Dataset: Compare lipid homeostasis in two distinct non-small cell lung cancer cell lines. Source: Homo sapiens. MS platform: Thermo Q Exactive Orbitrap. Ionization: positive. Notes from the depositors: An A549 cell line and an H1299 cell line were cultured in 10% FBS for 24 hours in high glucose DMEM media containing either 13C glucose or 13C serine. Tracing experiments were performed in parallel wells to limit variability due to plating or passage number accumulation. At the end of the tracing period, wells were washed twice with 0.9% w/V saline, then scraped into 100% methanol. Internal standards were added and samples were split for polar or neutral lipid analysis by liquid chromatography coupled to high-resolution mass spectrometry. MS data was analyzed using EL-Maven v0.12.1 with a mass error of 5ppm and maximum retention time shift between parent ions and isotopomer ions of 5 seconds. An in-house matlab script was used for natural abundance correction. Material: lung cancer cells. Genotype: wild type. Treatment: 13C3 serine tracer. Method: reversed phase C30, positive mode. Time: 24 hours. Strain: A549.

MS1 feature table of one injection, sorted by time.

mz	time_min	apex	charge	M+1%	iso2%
463.310	33.13	1.8e5	-	-	-
415.332	33.13	1.8e5	-	-	-
548.928	33.14	2.9e5	-	-	-
795.708	33.14	2.1e5	-	-	-
776.685	33.14	1.9e5	-	-	-
259.190	33.15	1.9e5	-	-	-
696.649	33.15	1.8e5	-	-	-
437.345	33.17	2.5e5	-	-	-
1041.929	33.17	2.4e5	-	-	-
724.729	33.17	2.0e5	-	-	-
938.700	33.18	2.5e5	-	-	-
763.704	33.20	2.5e5	-	-	-
467.262	33.20	2.5e5	-	-	-
735.670	33.20	2.3e5	-	-	-
846.651	33.21	4.9e5	-	-	-
797.687	33.21	2.8e5	-	-	-
430.389	33.23	2.2e5	-	-	-
241.227	33.23	2.1e5	-	-	-
719.675	33.23	2.1e5	-	-	-
1026.955	33.27	2.3e5	-	-	-
525.470	33.27	2.1e5	-	-	-
553.501	33.27	1.9e5	-	-	-
706.638	33.27	1.8e5	-	-	-
755.742	33.28	3.0e5	-	-	-
461.193	33.28	2.7e5	-	-	-
757.697	33.28	2.6e5	-	-	-
773.730	33.28	2.0e5	-	-	-
674.591	33.28	2.0e5	-	-	-
851.621	33.28	1.9e5	-	-	-
820.714	33.28	1.9e5	-	-	-
256.246	33.30	2.7e5	-	-	-
479.392	33.30	1.9e5	-	-	-
457.271	33.30	1.8e5	-	-	-
732.546	33.31	2.2e5	-	-	-
1044.955	33.37	2.4e5	-	-	-
383.204	33.38	7.7e5	-	-	-
425.215	33.38	3.6e5	-	-	-
715.633	33.38	2.3e5	-	-	-
673.529	33.40	2.1e5	-	-	-
772.693	33.41	2.2e5	-	-	-
